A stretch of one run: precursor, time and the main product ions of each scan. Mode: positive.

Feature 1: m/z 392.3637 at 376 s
392.366;100
375.345;15
365.180;13
362.128;9
351.359;11
350.363;18
349.405;11
349.353;22
334.937;10
331.153;10
329.174;10
313.205;10
289.147;9
254.101;9
251.146;11
218.070;13
213.151;10
209.196;11
192.180;9
180.177;12
178.161;9
105.076;13

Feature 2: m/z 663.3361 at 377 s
663.337;100
661.294;11
660.751;8
647.135;7
562.401;10
561.399;15
559.190;7
554.766;8
545.384;8
544.385;12
433.047;10
366.241;8
366.138;13
365.138;39
283.113;16
281.101;8
265.162;8
237.082;8
233.034;8
221.072;8
191.987;9
133.084;14

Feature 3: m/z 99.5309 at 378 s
97.995;49
97.031;13
88.026;100

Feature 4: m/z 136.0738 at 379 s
136.076;100
118.963;30

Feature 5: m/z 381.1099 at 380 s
381.112;100
379.290;52
379.244;77
352.936;79
343.229;58
341.063;50
337.217;79
335.206;56
325.167;51
321.121;61
315.082;55
314.218;65
312.237;51
305.323;50
297.101;60
297.001;56
296.056;50
282.067;50
264.240;64
190.960;54
186.115;51
165.122;71

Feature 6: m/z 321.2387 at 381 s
321.242;100
316.917;23
309.933;22
296.098;17
281.239;19
264.023;15
245.105;15
239.137;17
239.103;23
231.053;17
230.048;15
229.033;19
192.088;20
185.156;22
174.950;15
173.080;16
163.080;18
160.976;25
157.188;28
153.937;23
144.004;19
83.086;18

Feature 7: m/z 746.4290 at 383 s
651.451;10
650.452;25
649.449;100
641.669;7
632.415;8
631.442;17
600.188;7
540.907;7
496.200;7
434.069;8
433.187;6
431.261;7
411.150;8
402.891;8
365.146;6
362.113;7
356.043;6
277.176;7
247.204;6
233.067;7
217.035;8
188.032;8

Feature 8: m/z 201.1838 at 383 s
197.011;100
185.064;43
183.087;62
180.014;58
177.950;80
173.038;57
169.953;68
162.010;41
160.985;66
159.964;43
158.973;51
157.979;53
154.075;76
141.931;47
137.965;63
128.072;80
125.093;88
109.104;62
98.973;68
97.101;62
89.064;65
87.099;84

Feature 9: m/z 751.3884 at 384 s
751.385;100
749.530;12
749.499;13
748.385;18
683.849;18
651.454;17
650.450;20
632.449;16
631.435;16
587.123;13
534.297;14
517.596;17
426.181;12
412.356;12
401.165;13
354.230;13
296.762;12
283.110;12
269.195;12
221.137;14
172.095;15
161.997;13

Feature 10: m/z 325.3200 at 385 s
323.180;79
308.671;68
308.214;77
307.230;89
297.066;100
295.304;94
278.197;73
269.038;88
267.156;77
266.299;83
265.025;79
251.133;77
249.164;68
249.042;68
225.138;68
214.116;80
211.063;70
207.185;73
186.199;77
159.118;67
151.115;65
128.990;64

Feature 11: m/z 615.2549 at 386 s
613.375;5
613.291;15
613.071;3
612.469;4
579.354;4
575.294;4
533.332;4
449.122;4
383.193;4
338.112;23
337.104;100
336.179;4
335.254;4
335.124;4
305.838;4
301.141;4
296.149;4
277.094;6
251.079;4
173.088;4
149.069;3
89.062;5

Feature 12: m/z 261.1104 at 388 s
261.113;100
255.039;8
251.032;5
248.964;9
245.971;10
230.081;8
220.954;6
219.131;6
215.127;4
197.013;4
188.065;8
180.946;6
168.037;7
162.091;7
162.003;8
158.064;7
143.996;6
143.103;4
137.091;8
129.055;8
114.856;8
76.925;4

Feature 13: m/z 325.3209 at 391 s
325.322;100
323.184;19
323.148;19
314.684;25
307.042;18
304.685;24
285.283;23
280.117;29
268.142;23
267.264;16
266.257;16
265.139;21
262.018;19
220.916;25
170.082;19
158.191;16
153.016;22
127.109;17
120.052;16
105.033;32
99.080;19
89.058;19

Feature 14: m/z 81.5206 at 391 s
79.078;15
79.017;100

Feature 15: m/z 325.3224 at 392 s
325.324;100
323.251;43
323.070;35
320.997;32
316.174;52
309.063;44
303.181;65
297.156;45
290.145;44
286.129;50
286.061;41
285.273;64
269.133;44
234.006;40
212.139;48
152.105;37
149.925;31
135.117;36
129.089;40
123.119;59
105.033;34
101.073;47

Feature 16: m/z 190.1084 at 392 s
190.110;100
186.099;16
175.095;20
167.976;20
167.947;50
167.075;33
167.008;31
165.000;11
161.083;24
152.014;17
149.041;25
148.100;24
147.074;36
130.085;45
124.008;32
107.930;30
88.083;23
87.043;17

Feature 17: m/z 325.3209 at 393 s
325.323;100
323.262;21
308.298;9
307.227;15
291.229;11
285.285;10
283.265;13
279.109;18
277.206;12
274.894;11
262.285;11
209.069;20
207.171;15
189.086;13
159.003;17
157.130;19
129.089;11
123.115;14
114.091;23
112.123;15
109.102;12
99.120;15

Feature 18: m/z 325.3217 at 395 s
325.321;100
323.254;40
323.205;19
323.101;23
316.142;25
307.153;32
305.139;17
300.035;21
293.687;26
277.146;20
269.204;16
267.274;17
267.159;15
255.207;19
247.983;24
240.134;19
210.221;16
209.184;15
143.115;19
112.908;20
95.090;22
87.982;25

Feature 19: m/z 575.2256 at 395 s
573.399;32
572.345;14
560.332;18
519.519;14
500.198;13
483.286;22
477.717;16
465.129;13
396.100;15
371.203;15
365.131;50
337.106;100
263.145;14
261.111;27
243.107;16
235.102;15
233.082;17
173.140;14
163.067;14
133.085;33
99.116;14
87.041;13

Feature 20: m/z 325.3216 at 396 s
325.319;100
323.256;38
303.288;29
287.034;34
285.117;30
285.067;23
283.133;24
277.107;23
264.078;25
247.246;27
239.165;26
238.934;34
192.966;33
185.156;35
173.140;26
163.159;28
158.164;35
135.117;27
131.048;23
127.075;37
108.078;29
85.097;22

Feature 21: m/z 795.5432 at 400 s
795.543;100
793.526;5
792.607;3
791.686;3
791.578;10
790.041;2
753.448;2
714.289;3
619.012;2
580.096;2
523.278;2
435.084;3
401.201;3
357.227;2
331.172;3
329.187;2
307.143;2
269.090;3
212.073;2
177.126;3
133.085;2
89.058;2

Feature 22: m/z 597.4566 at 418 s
597.448;100
595.269;23
586.266;23
429.287;23
416.264;29
415.247;47
366.144;43
365.137;41
327.253;21
311.255;23
309.227;24
307.160;29
283.175;22
283.153;36
282.127;21
221.144;25
172.096;21
141.162;23
133.087;83
127.146;22
115.075;26
89.059;64

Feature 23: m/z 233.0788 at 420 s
233.079;100
230.944;10
215.857;18
215.133;7
198.118;14
190.195;14
190.104;16
173.093;17
172.099;26
161.083;6
150.003;12
138.113;13
137.049;11
130.091;16
87.045;19

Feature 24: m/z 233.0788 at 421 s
233.079;100
229.780;6
216.111;8
215.136;13
191.194;2
191.131;16
181.059;2
175.042;9
174.094;15
173.101;11
172.096;15
148.085;9
134.095;10
114.092;12
105.033;10
87.046;10
81.078;1

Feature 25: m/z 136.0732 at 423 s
136.077;100
117.953;25

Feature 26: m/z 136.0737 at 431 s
136.075;100
126.863;29

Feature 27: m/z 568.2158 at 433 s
553.422;34
549.333;20
526.855;24
523.884;37
491.292;22
489.298;20
371.235;26
365.142;33
338.107;45
337.104;100
325.185;26
295.182;26
283.183;22
275.148;21
261.127;19
255.039;19
254.142;22
252.133;21
224.208;19
180.003;18
172.100;59
131.069;19

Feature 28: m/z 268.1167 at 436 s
268.116;100
259.014;26
251.234;31
250.145;30
247.236;34
239.119;44
233.083;39
226.112;26
225.061;39
212.137;31
211.200;32
199.037;42
186.137;30
186.112;55
185.126;32
172.097;63
171.090;31
139.152;31
137.131;39
105.037;27
101.059;26
95.082;34

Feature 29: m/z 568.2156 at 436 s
560.870;16
537.824;17
506.180;14
491.024;16
490.685;16
455.227;15
454.706;23
338.166;20
338.107;23
337.329;15
337.105;100
331.066;15
328.265;14
327.304;14
295.291;15
254.101;34
253.141;17
188.106;17
177.116;24
174.102;15
172.096;14
133.083;14

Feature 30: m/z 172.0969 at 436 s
172.093;100
165.110;29
158.092;24
155.106;22
153.129;19
127.078;21
114.096;26
95.088;23
87.044;44

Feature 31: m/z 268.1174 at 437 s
255.983;23
251.158;23
249.155;29
230.033;41
229.212;59
229.093;34
225.126;27
224.116;26
221.152;28
211.035;23
209.081;23
208.082;30
203.142;30
199.090;35
186.112;100
183.970;23
172.097;38
154.085;31
141.084;30
98.060;30
95.088;36
78.893;26

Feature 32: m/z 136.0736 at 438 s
136.076;100
124.006;21
119.087;35

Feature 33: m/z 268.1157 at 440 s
268.112;100
266.183;38
257.120;31
250.148;32
249.149;32
247.220;30
245.046;41
229.212;37
229.117;30
224.160;40
215.057;30
214.850;32
212.145;35
211.208;42
203.133;46
195.140;50
186.114;37
173.135;41
172.098;37
129.089;34
125.131;37
121.100;37

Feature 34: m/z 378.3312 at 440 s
378.333;100
363.351;41
363.321;31
355.196;25
352.896;29
349.319;24
338.352;43
337.114;26
335.323;40
335.214;39
319.190;29
305.786;40
267.160;27
263.113;26
262.108;33
227.203;38
227.123;26
215.144;36
195.126;26
188.089;28
144.154;39
133.082;32

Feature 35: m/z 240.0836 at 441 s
222.117;61
217.129;27
172.098;45
170.106;52
164.076;55
163.993;49
163.952;16
163.098;28
163.074;100
140.028;5
133.982;10
131.003;24
123.042;55
106.040;61
105.030;36
99.128;64
85.105;48
81.065;41

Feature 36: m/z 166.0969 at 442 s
166.097;100
149.070;14
148.091;41
143.992;13
126.062;14
125.086;23
124.108;22
124.088;41
123.093;18
105.029;14
84.961;27

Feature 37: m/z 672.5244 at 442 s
672.526;100
670.249;24
655.503;35
641.493;24
612.092;23
595.274;31
536.409;24
428.211;27
367.113;25
337.104;40
303.246;24
301.069;26
285.282;24
270.125;25
237.115;32
216.912;23
177.116;30
172.100;23
155.178;27
133.989;31
133.081;33
125.033;33

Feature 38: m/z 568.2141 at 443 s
566.492;11
534.279;12
523.274;12
500.181;10
353.811;11
339.105;10
338.111;30
337.209;16
337.108;100
336.989;11
327.113;18
261.121;16
255.106;12
254.192;11
254.154;13
254.097;22
253.116;12
252.130;12
204.006;14
197.011;12
194.080;14
87.043;12

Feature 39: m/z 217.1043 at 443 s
217.104;100
212.995;23
195.048;60
189.080;42
179.018;5
175.953;39
174.067;29
172.090;43
165.092;34
159.070;54
158.076;36
154.992;25
153.937;34
123.117;41
105.037;38
97.989;24
80.947;43

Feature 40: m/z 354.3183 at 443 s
354.319;50
352.260;12
349.312;16
338.345;31
332.308;35
331.302;100
331.254;12
328.863;16
321.314;13
313.290;38
275.105;12
267.072;14
254.256;12
161.095;18
149.096;12
137.082;12
125.066;17
111.128;12
100.061;11
94.069;14
79.018;11
77.001;14

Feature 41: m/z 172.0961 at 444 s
172.092;90
153.826;20
153.102;87
143.091;68
139.986;54
129.064;65
114.090;77
110.084;45
87.043;100

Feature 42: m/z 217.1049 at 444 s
217.104;100
205.118;31
201.086;34
197.019;33
195.048;26
183.100;23
177.131;24
160.994;10
158.079;24
153.038;21
151.047;32
144.100;46
135.068;22
133.929;34
115.047;32
86.057;27
80.946;21

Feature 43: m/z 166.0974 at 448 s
166.100;100
155.044;35
143.992;23
125.073;24
124.986;12
124.086;59
123.080;19
104.965;43
104.006;4
103.962;39
84.958;21

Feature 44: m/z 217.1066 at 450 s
217.107;100
213.756;20
199.191;3
188.119;18
181.021;17
179.007;16
176.114;16
160.098;22
158.081;20
156.073;14
140.876;13
134.884;18
116.067;19
101.057;5

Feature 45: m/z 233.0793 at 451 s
233.080;100
216.026;19
191.131;9
190.121;16
184.218;14
173.099;30
172.096;21
156.006;19
155.109;13
130.084;21
115.968;16
101.059;15
87.042;41

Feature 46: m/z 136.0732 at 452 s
136.074;100
135.096;28
135.052;39
135.005;29

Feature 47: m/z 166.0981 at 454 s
166.100;100
143.994;14
143.181;15
143.139;11
131.048;18
125.957;6
125.091;22
125.064;4
124.088;77
120.084;26
108.000;12
107.059;15
86.057;19
84.962;20
75.031;14

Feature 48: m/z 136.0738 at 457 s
136.075;100
117.966;32
94.061;33
81.069;43

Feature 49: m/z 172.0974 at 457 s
160.062;97
153.092;49
135.119;60
114.090;53
113.052;100
111.059;72
109.100;69
108.049;69
87.043;79

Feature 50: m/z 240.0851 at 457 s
240.085;88
237.894;15
222.156;26
198.101;28
197.097;28
195.151;31
195.115;30
183.192;26
182.079;34
173.098;27
172.094;60
165.077;28
164.079;39
163.077;100
158.114;36
135.087;25
127.111;27
125.097;31
123.119;33
109.970;22
105.035;28
99.086;30

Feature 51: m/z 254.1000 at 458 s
254.097;100
239.147;7
237.220;8
233.028;8
213.244;12
194.117;12
194.080;6
186.113;10
182.053;16
173.122;2
173.098;17
172.970;3
172.125;8
172.098;99
163.072;18
142.125;8
141.992;15
138.080;8
115.966;11
112.077;8
89.045;8
87.042;11

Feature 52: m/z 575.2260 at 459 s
571.947;24
499.444;28
499.155;26
431.109;30
427.241;29
404.930;27
365.134;53
347.260;25
341.174;25
338.109;44
337.105;100
319.186;27
268.214;34
266.261;29
261.153;32
261.112;71
259.088;31
254.104;26
244.206;29
190.102;24
166.085;31
139.110;27

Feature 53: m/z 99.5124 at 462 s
97.009;100
79.022;82

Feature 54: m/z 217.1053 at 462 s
217.107;100
201.138;16
197.084;2
195.046;19
194.957;21
193.077;8
181.086;23
177.110;21
175.095;13
174.104;16
158.080;40
133.925;19
126.103;19
120.064;16
114.065;17
105.037;26

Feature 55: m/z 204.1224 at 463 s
204.126;100
174.042;24
163.970;19
144.099;28
133.976;34
130.085;26
102.063;33
101.951;21
101.061;36

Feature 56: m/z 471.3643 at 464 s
471.367;100
469.381;29
433.337;14
426.231;13
425.197;17
423.248;18
387.205;13
375.326;13
369.192;12
353.673;12
335.116;18
331.175;13
299.003;15
282.137;13
254.123;16
234.107;11
225.108;15
178.997;14
151.099;11
147.093;13
140.895;13
104.108;17

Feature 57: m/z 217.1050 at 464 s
217.107;100
203.020;30
177.163;26
173.111;30
158.082;48
115.963;26
85.031;18

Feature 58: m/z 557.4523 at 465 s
555.460;12
554.444;8
537.438;16
489.289;6
479.240;8
375.021;7
357.155;6
337.112;16
322.223;8
320.132;9
315.079;9
302.302;8
302.212;14
301.211;100
291.728;11
280.107;7
244.057;7
239.245;9
226.097;7
221.176;7
205.116;9
163.077;7

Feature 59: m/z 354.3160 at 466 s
352.145;19
338.344;21
336.270;19
333.297;27
332.304;18
331.303;100
313.285;29
295.291;24
269.133;19
268.250;20
255.274;18
245.236;21
213.134;21
212.087;23
185.004;20
167.111;20
147.086;21
121.081;27
99.064;47
97.107;24
96.001;19
77.004;19

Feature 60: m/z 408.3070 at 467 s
406.341;36
376.331;40
375.352;44
362.300;40
359.251;30
347.201;31
334.243;57
331.298;37
279.163;34
277.107;33
266.173;68
251.181;33
250.179;100
248.168;39
223.188;36
221.178;38
206.159;32
178.124;34
167.080;39
163.082;30
159.093;32
108.045;32

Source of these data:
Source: Homo sapiens
MS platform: maXis (Bruker Daltonics maXis series)
Preparation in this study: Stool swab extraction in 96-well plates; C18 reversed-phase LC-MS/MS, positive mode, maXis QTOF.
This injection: material: human stool
Project: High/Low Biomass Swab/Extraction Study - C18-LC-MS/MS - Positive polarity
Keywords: HighBiomass, LowBiomass
